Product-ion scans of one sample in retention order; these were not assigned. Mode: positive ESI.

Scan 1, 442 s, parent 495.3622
(125.0728 461)
(131.0830 804)
(173.0150 480)
(173.2060 618)
(182.0916 500)
(185.0795 422)
(219.1260 490)
(225.2284 470)
(237.1424 461)
(254.8568 441)
(269.1686 480)
(272.1520 451)
(281.7013 461)
(293.1704 725)
(314.2945 461)
(319.2277 510)
(331.2076 578)
(381.2823 637)
(399.2929 520)
(441.8724 490)
(493.3477 490)
(493.3810 1000)

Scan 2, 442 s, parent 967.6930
(107.0803 21)
(116.0679 15)
(131.0853 14)
(151.0795 19)
(153.0952 15)
(210.2088 18)
(281.1309 15)
(319.2419 17)
(424.2954 17)
(449.3264 18)
(475.3536 14)
(495.3701 16)
(523.3654 18)
(628.3922 14)
(680.4583 16)
(716.3329 17)
(963.6973 16)
(964.5902 17)
(964.6375 22)
(965.6381 19)
(965.7367 14)
(967.6896 1000)

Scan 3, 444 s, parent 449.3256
(105.0714 110)
(119.0865 110)
(121.0693 76)
(145.0984 83)
(153.9577 80)
(169.0083 85)
(174.1312 102)
(195.0905 95)
(199.1356 66)
(245.1957 83)
(247.1987 68)
(266.1922 76)
(267.1558 76)
(283.2321 81)
(297.2556 66)
(305.7141 83)
(315.0602 70)
(341.2635 81)
(365.8463 87)
(379.4259 68)
(440.7617 70)
(449.3262 1000)

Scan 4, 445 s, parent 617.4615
(153.8788 12)
(184.0720 10)
(188.1163 10)
(283.2522 9)
(291.1813 9)
(299.2783 10)
(300.2698 9)
(307.1761 9)
(313.2030 9)
(317.1703 57)
(318.1718 20)
(319.1898 24)
(335.2769 10)
(363.2068 10)
(364.2317 13)
(413.0583 10)
(501.3875 10)
(546.4164 9)
(614.4236 9)
(615.4191 20)
(615.8318 10)
(617.4598 1000)

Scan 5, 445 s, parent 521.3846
(91.0527 131)
(109.1022 114)
(149.1041 146)
(151.0357 116)
(155.1071 119)
(159.1248 126)
(161.1327 157)
(185.1256 119)
(195.0711 146)
(217.0941 121)
(224.1110 151)
(228.0545 114)
(248.1093 124)
(267.1599 136)
(290.7132 129)
(334.0583 119)
(335.1896 131)
(371.2477 149)
(421.2782 210)
(518.4016 124)
(519.3717 179)
(521.3818 1000)

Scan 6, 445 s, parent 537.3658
(111.0444 391)
(141.0481 406)
(158.0705 539)
(159.1172 398)
(166.1203 375)
(173.1382 352)
(175.0692 461)
(175.1587 367)
(205.1230 422)
(225.1071 414)
(243.1388 359)
(265.1454 492)
(281.1346 734)
(283.1317 430)
(313.2654 422)
(329.2459 438)
(348.1894 375)
(399.2556 352)
(424.2218 446)
(490.2611 430)
(535.3420 438)
(535.4020 1000)

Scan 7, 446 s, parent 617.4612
(78.0813 14)
(105.0673 12)
(107.0907 23)
(199.1497 12)
(209.0834 14)
(227.8414 13)
(228.8389 12)
(235.1078 18)
(238.1635 15)
(258.1053 12)
(317.1703 65)
(317.2417 16)
(318.1764 17)
(319.1920 23)
(320.2023 13)
(348.2266 12)
(363.2141 30)
(431.3242 12)
(598.4003 13)
(614.8152 16)
(615.4285 53)
(617.4601 1000)

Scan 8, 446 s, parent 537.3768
(137.0970 79)
(151.1139 80)
(153.1323 110)
(161.0620 101)
(166.1204 80)
(170.1580 94)
(171.8586 77)
(173.1330 89)
(189.1651 79)
(197.1484 86)
(223.1328 87)
(225.1107 138)
(259.1606 98)
(281.2079 98)
(314.2878 89)
(322.8157 84)
(352.2977 89)
(405.2316 94)
(408.2593 87)
(489.3370 87)
(535.3791 202)
(537.3773 1000)

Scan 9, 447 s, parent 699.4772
(169.0859 23)
(170.0906 25)
(188.1382 27)
(226.9595 41)
(249.1754 24)
(293.1990 23)
(322.2408 23)
(401.2305 164)
(403.2487 49)
(404.2555 33)
(415.2394 23)
(504.3127 24)
(547.3618 32)
(582.8596 25)
(633.4907 24)
(695.4662 33)
(696.4091 24)
(696.4637 57)
(697.4609 121)
(697.5634 29)
(697.9095 25)
(699.4760 1000)

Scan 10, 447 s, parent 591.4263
(105.0653 120)
(119.0909 134)
(126.0980 125)
(147.1198 120)
(169.0807 144)
(261.1424 153)
(287.1239 137)
(291.1959 167)
(295.2296 125)
(312.2431 144)
(317.1729 146)
(335.1808 451)
(336.1871 176)
(419.3419 120)
(431.3098 134)
(492.3550 146)
(522.3413 134)
(568.0445 127)
(568.3654 137)
(588.4229 241)
(589.4085 532)
(591.4281 1000)

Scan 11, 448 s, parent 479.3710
(93.0693 49)
(117.0663 55)
(121.1022 65)
(129.0852 47)
(154.9586 56)
(165.1275 49)
(173.0257 51)
(180.0984 57)
(205.1112 52)
(223.1321 1000)
(224.1335 62)
(235.1291 56)
(241.1400 52)
(271.2412 45)
(292.1661 51)
(306.2463 52)
(431.2829 59)
(458.1543 54)
(476.3555 127)
(477.3174 47)
(477.3930 47)
(479.3698 298)

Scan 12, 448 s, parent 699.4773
(162.1388 23)
(165.0968 23)
(181.0844 39)
(226.9515 33)
(227.1203 23)
(239.1290 27)
(295.1886 23)
(303.6802 25)
(319.2104 26)
(387.2119 34)
(401.2276 147)
(402.2372 30)
(445.2431 42)
(445.3364 24)
(447.2729 38)
(483.3864 24)
(503.2281 27)
(581.3999 25)
(696.4630 30)
(697.0458 24)
(697.4688 156)
(699.4769 1000)

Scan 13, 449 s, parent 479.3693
(107.0514 88)
(107.0905 106)
(109.0978 116)
(119.0937 129)
(145.1110 108)
(149.1038 142)
(152.0831 84)
(181.1523 88)
(189.1537 108)
(209.1289 95)
(223.0967 82)
(223.1293 1000)
(224.1341 116)
(280.2179 86)
(330.3105 86)
(432.7947 116)
(449.3277 140)
(450.3134 91)
(459.3458 91)
(476.3271 157)
(476.3812 103)
(477.3395 129)

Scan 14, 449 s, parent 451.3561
(91.0563 398)
(93.0672 484)
(105.0724 367)
(117.0683 438)
(147.1192 430)
(159.1210 500)
(173.1326 547)
(173.1719 461)
(175.1451 734)
(187.1521 398)
(203.1743 1000)
(221.1112 375)
(241.1911 477)
(254.1936 398)
(255.2282 375)
(302.2122 383)
(343.2530 383)
(349.2824 398)
(405.2948 375)
(421.3304 375)
(449.2844 711)
(451.3496 508)

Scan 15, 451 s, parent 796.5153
(115.0781 75)
(121.1019 71)
(123.0793 67)
(184.0718 102)
(219.1347 66)
(245.1143 71)
(492.3625 77)
(509.3925 77)
(516.3271 72)
(521.9631 70)
(551.4702 84)
(558.4230 76)
(591.7151 79)
(658.4111 71)
(707.4988 67)
(766.4770 73)
(792.5356 174)
(793.1848 82)
(793.4838 99)
(793.5333 161)
(794.5373 180)
(796.5111 1000)

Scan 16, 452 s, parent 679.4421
(95.0516 51)
(107.0823 107)
(150.1034 45)
(185.1389 44)
(195.0625 72)
(197.0820 44)
(211.8899 44)
(235.1317 55)
(249.1090 58)
(267.1757 44)
(339.2706 48)
(383.2214 77)
(385.2314 107)
(423.1987 136)
(425.3640 48)
(491.3352 89)
(505.3497 115)
(507.3717 60)
(676.4793 83)
(677.4188 120)
(677.4655 276)
(679.4454 1000)

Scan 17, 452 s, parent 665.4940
(95.1059 51)
(122.1062 53)
(153.0927 65)
(193.1593 41)
(197.0894 41)
(203.0603 41)
(209.7621 46)
(257.2384 53)
(263.2381 44)
(318.2087 64)
(333.3277 42)
(353.2272 168)
(354.2284 41)
(410.2484 47)
(551.4002 48)
(599.3432 62)
(662.3498 54)
(662.4342 94)
(663.3500 65)
(663.4744 175)
(663.9638 41)
(665.4931 1000)

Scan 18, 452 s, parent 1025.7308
(109.0314 22)
(143.0884 21)
(211.0860 22)
(217.0733 21)
(226.9511 23)
(245.2171 21)
(313.2799 35)
(435.2388 22)
(499.3858 38)
(505.3564 45)
(509.3493 24)
(513.8588 22)
(589.4156 23)
(644.5407 21)
(699.4667 24)
(715.9280 21)
(729.4603 23)
(764.4196 24)
(955.5831 42)
(1022.6984 44)
(1023.6434 39)
(1025.7313 1000)

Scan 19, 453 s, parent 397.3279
(95.0904 122)
(106.0723 153)
(109.0979 122)
(128.9855 101)
(141.0006 93)
(145.0119 116)
(185.9107 98)
(189.1292 98)
(191.1774 103)
(200.8619 66)
(207.1267 116)
(251.2287 138)
(271.1359 53)
(294.0754 87)
(305.1611 138)
(324.1992 61)
(379.3130 87)
(383.2267 82)
(395.2502 122)
(397.3256 1000)

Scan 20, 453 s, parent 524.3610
(95.0923 11)
(110.9081 10)
(131.0670 10)
(170.0073 10)
(185.1280 10)
(187.1137 15)
(193.1012 12)
(209.1296 11)
(226.1095 10)
(318.7481 14)
(337.2563 11)
(353.2942 10)
(408.1340 10)
(483.3479 15)
(507.4017 16)
(509.3792 10)
(518.8470 10)
(519.5451 11)
(521.3452 16)
(521.3761 22)
(522.3899 10)
(524.3600 1000)

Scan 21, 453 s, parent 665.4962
(149.1388 37)
(157.8478 36)
(184.9874 35)
(208.1094 34)
(209.0762 45)
(226.8696 39)
(247.1295 39)
(309.1337 40)
(313.2700 56)
(353.2315 177)
(354.2301 49)
(409.2550 169)
(410.2598 54)
(423.2469 39)
(479.3535 37)
(637.6885 45)
(650.4535 42)
(662.3546 67)
(662.4601 70)
(663.3578 130)
(663.4637 135)
(665.4938 1000)

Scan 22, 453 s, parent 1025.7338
(174.1362 15)
(249.1121 19)
(301.1761 12)
(362.9177 12)
(367.9062 13)
(499.3658 16)
(505.3517 23)
(520.3472 15)
(534.3900 13)
(561.3586 16)
(593.3997 13)
(604.3765 15)
(619.4580 15)
(767.4904 13)
(773.4733 13)
(897.9100 12)
(955.5953 29)
(956.6099 14)
(957.8171 13)
(1022.6768 12)
(1023.7006 13)
(1025.7330 1000)

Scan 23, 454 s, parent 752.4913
(109.1041 87)
(123.0440 53)
(161.1223 52)
(262.2272 63)
(313.2745 77)
(314.2819 134)
(317.7372 53)
(485.2967 76)
(505.3543 63)
(558.9949 54)
(573.4775 77)
(618.4597 54)
(681.5204 60)
(694.5060 74)
(735.5186 53)
(748.5173 97)
(749.4062 482)
(749.5297 235)
(749.6046 53)
(750.4039 318)
(750.5095 104)
(752.4904 1000)

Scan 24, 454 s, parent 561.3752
(102.9622 52)
(106.8745 52)
(107.0823 71)
(121.1041 56)
(159.0844 54)
(169.0855 50)
(219.0641 60)
(233.1722 59)
(236.1298 59)
(249.1074 342)
(258.1335 54)
(305.1362 126)
(307.1888 64)
(313.2768 73)
(365.2679 50)
(411.3558 65)
(445.2669 64)
(493.3419 84)
(524.3666 53)
(559.3546 68)
(559.3892 153)
(561.3738 1000)

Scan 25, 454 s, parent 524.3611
(121.0976 8)
(135.1208 8)
(173.0778 12)
(181.0814 9)
(225.1209 9)
(227.1373 10)
(244.0012 9)
(269.2240 9)
(321.2345 10)
(322.2474 10)
(335.2509 9)
(379.2395 9)
(447.8948 9)
(459.3390 12)
(484.3496 15)
(485.3592 13)
(500.6124 9)
(505.3707 13)
(521.3193 9)
(521.3857 12)
(522.3801 27)
(524.3613 1000)

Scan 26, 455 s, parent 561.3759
(160.0338 37)
(209.1290 32)
(226.9535 35)
(249.1075 155)
(261.1486 32)
(263.1712 55)
(305.1384 86)
(305.1750 33)
(306.1519 43)
(317.1668 48)
(339.2986 33)
(349.2716 31)
(380.2741 32)
(409.2501 31)
(493.3671 32)
(502.3891 31)
(524.3539 48)
(525.3497 35)
(533.3547 35)
(559.3569 56)
(559.3980 101)
(561.3774 1000)

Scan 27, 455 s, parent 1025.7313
(91.0545 11)
(123.0441 10)
(217.0850 10)
(226.9500 11)
(249.1153 18)
(277.1832 12)
(335.2546 10)
(345.1457 11)
(371.2549 11)
(505.3533 19)
(506.3616 13)
(521.3775 15)
(533.3881 10)
(534.3729 10)
(561.3830 37)
(581.4146 10)
(663.4272 14)
(729.4198 12)
(955.5917 11)
(1023.6677 11)
(1023.8227 11)
(1025.7290 1000)

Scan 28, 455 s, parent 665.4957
(47.0668 38)
(129.1686 39)
(186.1223 35)
(207.0981 48)
(250.1741 37)
(251.8153 36)
(267.1548 38)
(295.2257 35)
(336.1909 36)
(353.2306 113)
(354.2328 116)
(368.2763 35)
(409.2509 109)
(410.2587 43)
(421.2490 37)
(542.4025 61)
(547.3683 55)
(569.3760 50)
(659.2790 47)
(662.3591 44)
(663.4636 214)
(665.4952 1000)

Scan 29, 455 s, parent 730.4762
(171.1030 53)
(181.8958 45)
(184.0729 52)
(306.1641 59)
(313.2716 70)
(403.2483 51)
(429.2623 50)
(453.2652 50)
(454.2500 49)
(471.2630 129)
(505.3406 126)
(531.2994 58)
(665.4961 319)
(666.4899 96)
(709.4573 52)
(709.4922 47)
(715.4698 54)
(727.4533 86)
(727.4948 79)
(727.9853 64)
(728.4972 295)
(730.4757 1000)

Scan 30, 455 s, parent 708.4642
(54.9529 14)
(129.9857 19)
(142.1220 15)
(211.1005 14)
(215.1762 14)
(241.1613 15)
(261.1293 14)
(265.1320 14)
(305.1422 18)
(365.1358 38)
(385.2418 15)
(423.3216 19)
(449.3333 20)
(503.3701 20)
(505.3520 16)
(704.5128 16)
(705.3810 107)
(705.4489 99)
(705.4877 56)
(706.3804 76)
(706.4720 68)
(708.4629 1000)

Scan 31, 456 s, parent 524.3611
(121.0646 11)
(123.0748 10)
(132.9195 11)
(159.1494 10)
(209.0914 12)
(213.1042 9)
(254.2854 10)
(301.2034 9)
(307.2345 11)
(321.2322 16)
(388.8559 10)
(463.3473 14)
(469.6647 12)
(485.3531 31)
(487.4724 10)
(493.5408 11)
(511.1573 10)
(521.3293 19)
(521.3802 15)
(522.3543 17)
(522.4014 16)
(524.3603 1000)

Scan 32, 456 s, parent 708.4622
(117.0875 18)
(211.2563 20)
(277.2233 17)
(305.1388 23)
(327.2204 17)
(449.2208 17)
(453.2440 20)
(479.3510 24)
(492.3577 18)
(505.3745 23)
(521.3741 24)
(643.3896 20)
(691.4566 20)
(704.4957 44)
(705.3771 119)
(705.4622 107)
(705.4749 77)
(706.2770 17)
(706.3822 88)
(706.4642 23)
(706.8262 17)
(708.4629 1000)

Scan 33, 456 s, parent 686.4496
(184.0742 14)
(199.1379 14)
(215.7655 16)
(279.9947 15)
(345.2067 12)
(353.2223 15)
(361.2312 13)
(385.2347 36)
(387.2138 13)
(387.2361 14)
(435.3089 18)
(441.9427 12)
(475.3094 15)
(617.4300 18)
(681.6016 12)
(682.5156 15)
(683.3158 15)
(683.4825 69)
(684.4874 45)
(684.7571 17)
(684.8344 13)
(686.4507 1000)

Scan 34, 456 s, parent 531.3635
(98.0683 71)
(133.0961 84)
(148.8149 75)
(163.0714 77)
(201.1577 67)
(221.1107 71)
(226.9442 71)
(249.1070 102)
(251.1293 70)
(252.1306 77)
(275.1217 65)
(285.3435 92)
(294.8326 74)
(373.2570 65)
(417.2422 68)
(424.3107 67)
(460.3432 70)
(473.3261 95)
(493.3686 67)
(529.3461 89)
(529.4037 67)
(531.3646 1000)

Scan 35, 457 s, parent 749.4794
(118.0729 225)
(159.1168 158)
(177.1295 225)
(187.1190 158)
(223.0965 219)
(267.1242 591)
(323.1345 168)
(435.3172 201)
(493.2988 203)
(493.3692 238)
(505.3390 326)
(507.3656 158)
(561.3767 174)
(565.3164 206)
(629.4481 372)
(686.4442 171)
(714.9593 259)
(745.4854 233)
(746.4832 179)
(747.4590 388)
(747.5092 1000)
(749.4833 912)

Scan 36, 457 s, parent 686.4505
(209.0748 29)
(211.0992 19)
(295.7587 16)
(331.1813 19)
(345.1749 16)
(353.2303 40)
(385.2363 56)
(386.2419 23)
(387.2502 16)
(401.2647 22)
(405.2906 19)
(407.2425 20)
(419.2406 16)
(435.1995 19)
(505.3524 21)
(631.4021 16)
(645.4595 17)
(651.4631 16)
(667.1593 18)
(683.4788 37)
(684.4743 48)
(686.4515 1000)

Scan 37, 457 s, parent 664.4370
(138.9749 14)
(195.1064 25)
(232.1349 15)
(252.1371 13)
(297.1555 13)
(317.2140 16)
(319.1776 14)
(343.2087 14)
(353.2314 19)
(365.1346 14)
(367.2130 14)
(415.2101 14)
(479.3031 14)
(545.3699 13)
(582.9494 16)
(599.1336 15)
(660.4692 19)
(660.9147 20)
(661.4657 80)
(662.2571 15)
(662.4515 57)
(664.4369 1000)

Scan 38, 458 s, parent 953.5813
(137.1037 135)
(155.0746 127)
(226.9499 150)
(277.9622 120)
(301.0863 125)
(347.0906 351)
(489.3503 154)
(493.3477 152)
(497.3033 148)
(519.3519 152)
(535.2949 190)
(615.3322 129)
(659.3606 417)
(660.3665 273)
(664.4375 127)
(697.3380 433)
(698.3312 190)
(791.5195 142)
(855.5626 129)
(951.5621 182)
(951.6675 251)
(953.5752 1000)

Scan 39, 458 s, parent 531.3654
(60.9994 62)
(105.0712 58)
(107.0843 68)
(159.1169 57)
(195.1072 87)
(196.0606 58)
(211.0483 54)
(247.2450 58)
(249.1044 93)
(275.1120 68)
(334.8940 64)
(393.3074 58)
(404.2625 61)
(407.3347 53)
(443.2728 65)
(447.3812 64)
(463.3389 65)
(485.5604 64)
(493.4218 57)
(517.2627 57)
(523.8499 54)
(531.3655 1000)

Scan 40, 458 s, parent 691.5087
(125.0959 159)
(171.0993 138)
(211.0946 367)
(227.1272 235)
(307.1545 102)
(313.2762 112)
(353.2120 114)
(437.2157 304)
(437.2783 132)
(483.3581 173)
(483.4346 102)
(484.3733 168)
(505.3488 691)
(506.3500 250)
(521.3907 105)
(533.3768 176)
(642.3060 95)
(675.4308 100)
(688.4428 142)
(688.4973 259)
(689.4595 627)
(691.5085 1000)

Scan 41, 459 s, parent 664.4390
(59.0095 9)
(105.0673 11)
(128.0255 10)
(163.1023 11)
(211.0925 11)
(219.1114 9)
(226.9678 14)
(233.1118 9)
(239.1401 10)
(313.1940 11)
(325.1956 11)
(381.2756 12)
(449.3426 12)
(517.4128 10)
(547.3881 10)
(549.3856 16)
(590.3286 12)
(653.1300 10)
(653.5535 10)
(661.4584 66)
(662.4637 40)
(664.4387 1000)

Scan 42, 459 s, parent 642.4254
(84.1111 11)
(107.0836 21)
(166.0873 11)
(305.1793 17)
(317.1728 50)
(320.1470 14)
(344.2305 16)
(345.2460 17)
(347.2209 23)
(361.2426 21)
(365.1315 11)
(369.2450 13)
(373.2665 10)
(446.2449 10)
(485.3542 16)
(528.3112 10)
(534.3081 12)
(639.4564 34)
(640.4566 13)
(640.7559 13)
(640.8122 10)
(642.4254 1000)

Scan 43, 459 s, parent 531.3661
(63.9907 67)
(123.0839 62)
(159.1046 56)
(175.0691 55)
(195.1044 57)
(196.8999 80)
(219.0997 57)
(233.1239 59)
(245.1053 54)
(249.1071 56)
(261.1071 50)
(263.1223 55)
(267.1500 54)
(289.1725 52)
(345.6855 52)
(449.3230 54)
(459.3507 70)
(460.8350 54)
(462.3986 55)
(519.4747 52)
(529.3685 64)
(531.3655 1000)

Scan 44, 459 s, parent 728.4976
(145.1247 66)
(172.0175 42)
(229.1126 53)
(233.1199 40)
(346.1663 66)
(385.4491 39)
(475.2688 43)
(589.3531 43)
(589.9132 43)
(642.4239 43)
(642.9263 66)
(650.1014 44)
(663.4803 52)
(664.4382 52)
(664.9361 43)
(685.4276 40)
(725.5068 118)
(725.5900 55)
(726.4724 61)
(726.5234 84)
(726.5412 67)
(728.4988 1000)

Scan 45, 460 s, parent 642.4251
(133.1010 16)
(261.1070 9)
(274.1502 11)
(293.2011 11)
(316.1564 9)
(317.1708 73)
(320.1455 10)
(343.2192 10)
(345.2025 14)
(345.2318 12)
(347.2227 10)
(349.1869 10)
(472.2709 22)
(477.3212 11)
(511.3533 10)
(529.3470 9)
(624.4686 10)
(639.4468 20)
(639.9240 13)
(640.4620 15)
(640.5596 10)
(642.4237 1000)

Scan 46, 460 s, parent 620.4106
(112.8621 12)
(185.1418 11)
(194.1307 10)
(219.2292 10)
(229.1457 10)
(235.0222 11)
(251.1250 16)
(281.1326 10)
(299.1577 11)
(313.2739 14)
(317.1353 10)
(320.1949 18)
(347.2226 17)
(461.3326 13)
(474.2966 14)
(477.3669 15)
(543.9044 14)
(554.4212 11)
(599.3996 12)
(617.4327 73)
(618.4374 39)
(620.4116 1000)

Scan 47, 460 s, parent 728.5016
(207.1699 41)
(249.1061 44)
(263.0924 42)
(329.2421 82)
(401.2290 54)
(402.2482 40)
(429.2680 45)
(433.2950 53)
(514.7883 46)
(642.4330 41)
(642.9393 42)
(661.5212 61)
(663.4642 60)
(664.4607 42)
(665.4867 57)
(670.4515 41)
(725.4439 70)
(725.4956 99)
(726.4948 91)
(726.5384 42)
(726.5972 43)
(728.4964 1000)

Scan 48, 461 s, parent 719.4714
(111.0815 286)
(165.0587 167)
(193.0945 167)
(207.1441 176)
(249.1059 184)
(265.1355 167)
(334.2108 178)
(419.2451 241)
(437.2106 198)
(447.2921 170)
(449.3076 170)
(461.2419 193)
(464.2646 184)
(465.1434 187)
(509.3804 170)
(531.3718 487)
(532.3757 178)
(533.3770 261)
(671.9454 167)
(698.5107 176)
(715.4881 170)
(717.4892 1000)

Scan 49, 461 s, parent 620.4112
(168.0658 10)
(204.0886 11)
(254.1398 10)
(333.2165 10)
(335.1827 11)
(337.1468 11)
(347.2184 15)
(361.1945 13)
(362.2070 16)
(363.1786 10)
(363.2138 14)
(363.2560 15)
(365.2365 12)
(367.1964 13)
(409.2958 10)
(421.2816 11)
(449.3251 12)
(477.3619 25)
(607.4581 10)
(617.4312 68)
(618.4406 54)
(620.4115 1000)

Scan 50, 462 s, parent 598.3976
(177.1324 9)
(252.1846 11)
(256.1248 12)
(263.1276 9)
(273.1467 11)
(275.2045 12)
(301.1784 14)
(304.1997 9)
(313.1779 10)
(317.1664 20)
(319.1755 9)
(321.2457 13)
(345.2093 10)
(405.3445 10)
(429.2900 15)
(517.4258 10)
(527.3741 11)
(533.3730 19)
(543.2085 10)
(595.4233 28)
(596.4082 32)
(598.3976 1000)

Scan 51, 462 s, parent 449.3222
(95.0865 86)
(105.0773 104)
(121.9786 81)
(171.0381 94)
(175.1084 65)
(179.0668 83)
(211.1525 53)
(282.1151 83)
(327.2424 71)
(333.9052 110)
(356.7111 53)
(377.1900 63)
(396.4648 51)
(405.4230 65)
(409.2998 63)
(433.3286 84)
(446.0493 41)
(447.2722 43)
(447.3199 352)
(447.3941 106)
(449.3233 1000)

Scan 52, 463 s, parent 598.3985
(199.1496 9)
(217.0735 9)
(256.2365 8)
(264.3041 8)
(273.1503 9)
(275.1587 13)
(302.1747 12)
(317.1735 10)
(318.2091 9)
(322.2620 8)
(343.2053 13)
(345.1423 10)
(345.2031 10)
(453.2430 9)
(461.4286 8)
(494.8037 8)
(553.7848 8)
(595.4156 23)
(596.3928 15)
(596.4315 13)
(596.8542 9)
(598.3973 1000)

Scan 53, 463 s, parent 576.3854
(144.0822 25)
(166.0870 11)
(188.0999 11)
(211.1029 19)
(225.1152 11)
(233.0741 17)
(251.1251 10)
(289.1022 14)
(317.1704 33)
(318.1763 21)
(319.1977 18)
(319.2226 16)
(321.1626 12)
(321.1779 11)
(366.1657 16)
(487.8249 11)
(507.3714 41)
(508.3831 12)
(529.4025 11)
(573.4105 77)
(574.4139 87)
(576.3856 1000)

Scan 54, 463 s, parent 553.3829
(65.0336 10)
(125.1018 10)
(171.1059 9)
(177.8054 10)
(209.0775 13)
(211.0978 38)
(236.8946 9)
(245.1364 8)
(267.1257 16)
(267.2730 9)
(319.2280 11)
(341.3087 15)
(348.0965 10)
(444.1369 9)
(489.3280 9)
(491.3842 9)
(499.9814 8)
(515.9575 10)
(550.3954 14)
(551.3919 338)
(551.7069 9)
(553.3835 1000)

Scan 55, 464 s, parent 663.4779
(183.1021 109)
(209.0795 91)
(211.0936 251)
(235.2113 83)
(251.1755 92)
(351.2083 126)
(361.2333 120)
(378.1874 95)
(405.2180 118)
(407.2374 187)
(409.2218 242)
(455.4323 91)
(503.3439 82)
(505.3494 151)
(506.3538 90)
(517.3948 92)
(523.3557 112)
(563.3826 90)
(576.8817 129)
(660.4599 167)
(661.4600 232)
(663.4744 1000)

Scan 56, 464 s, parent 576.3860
(233.0724 11)
(233.1150 12)
(259.1694 11)
(291.1661 12)
(299.1517 14)
(317.1735 45)
(317.2044 18)
(318.1764 17)
(319.1521 14)
(319.1940 28)
(319.2329 13)
(321.1677 21)
(392.0789 9)
(415.3853 9)
(455.1713 9)
(492.7077 10)
(507.3604 22)
(543.8213 10)
(573.4094 57)
(574.4137 60)
(574.7066 9)
(576.3856 1000)

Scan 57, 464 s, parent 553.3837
(135.0828 7)
(191.1135 6)
(211.0882 8)
(221.1442 7)
(261.1522 6)
(267.1245 7)
(302.8492 6)
(317.1689 8)
(336.9466 6)
(341.3086 7)
(362.1892 6)
(381.8584 6)
(451.3529 6)
(460.3488 7)
(511.8063 7)
(516.1294 6)
(523.5735 8)
(550.3735 13)
(551.0347 6)
(551.3915 214)
(551.7179 10)
(553.3837 1000)

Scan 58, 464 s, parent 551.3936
(137.0877 52)
(139.0798 63)
(159.1198 56)
(209.0862 68)
(211.0960 84)
(219.8893 67)
(231.0997 61)
(267.1241 82)
(268.1145 52)
(298.9241 55)
(339.2939 69)
(352.0402 60)
(369.2467 52)
(483.3995 94)
(546.2399 69)
(548.8128 58)
(549.3805 175)
(551.3910 1000)

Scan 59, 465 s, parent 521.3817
(145.1008 77)
(166.8850 75)
(195.1050 113)
(209.1168 167)
(210.1168 118)
(219.1704 97)
(237.1059 86)
(243.1637 73)
(249.1157 77)
(257.2658 70)
(265.1335 79)
(266.1436 68)
(313.2781 206)
(314.2720 79)
(377.9788 70)
(413.2483 84)
(451.3496 93)
(456.4236 93)
(497.4860 70)
(514.2744 70)
(519.3741 199)
(521.3849 1000)

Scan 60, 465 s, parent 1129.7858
(179.0725 132)
(207.1385 155)
(226.9544 224)
(265.9754 139)
(487.3465 169)
(587.3278 127)
(589.4452 136)
(599.4806 146)
(604.4323 162)
(605.3730 189)
(607.4180 132)
(633.4427 132)
(645.4458 129)
(659.4669 148)
(673.4962 157)
(675.4640 143)
(687.4614 148)
(942.1113 155)
(1125.5430 125)
(1125.7987 127)
(1126.7697 155)
(1129.7791 1000)

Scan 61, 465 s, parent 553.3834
(550.7089 8)
(551.0562 8)
(551.3938 40)
(553.3840 1000)

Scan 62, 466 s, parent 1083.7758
(49.0685 14)
(126.8292 13)
(174.0499 15)
(175.0955 14)
(190.1344 14)
(219.1469 14)
(277.1365 13)
(317.1779 18)
(355.1511 13)
(520.3618 14)
(533.3882 19)
(535.3991 14)
(573.4427 16)
(587.3885 14)
(589.4452 26)
(595.3884 14)
(605.3762 13)
(909.0883 15)
(953.5958 15)
(1079.7491 13)
(1081.7557 20)
(1083.7740 1000)

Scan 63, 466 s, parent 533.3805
(106.9652 71)
(107.0825 69)
(147.1270 87)
(160.0869 83)
(167.1034 75)
(193.0795 74)
(221.1117 150)
(227.1276 69)
(251.1197 126)
(252.1282 74)
(277.1368 116)
(279.1688 72)
(281.1579 81)
(331.6786 80)
(347.2217 107)
(440.0691 77)
(475.3354 72)
(530.4009 72)
(530.8694 72)
(531.3721 198)
(531.4175 135)
(533.3758 1000)

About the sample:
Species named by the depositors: Homo sapiens
Mass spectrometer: maXis
Preparation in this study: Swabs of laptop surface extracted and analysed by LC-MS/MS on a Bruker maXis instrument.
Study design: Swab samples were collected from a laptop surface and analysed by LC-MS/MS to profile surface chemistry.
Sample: setting: laptop surface; material: laptop surface swab
Study: laptop v3
MassIVE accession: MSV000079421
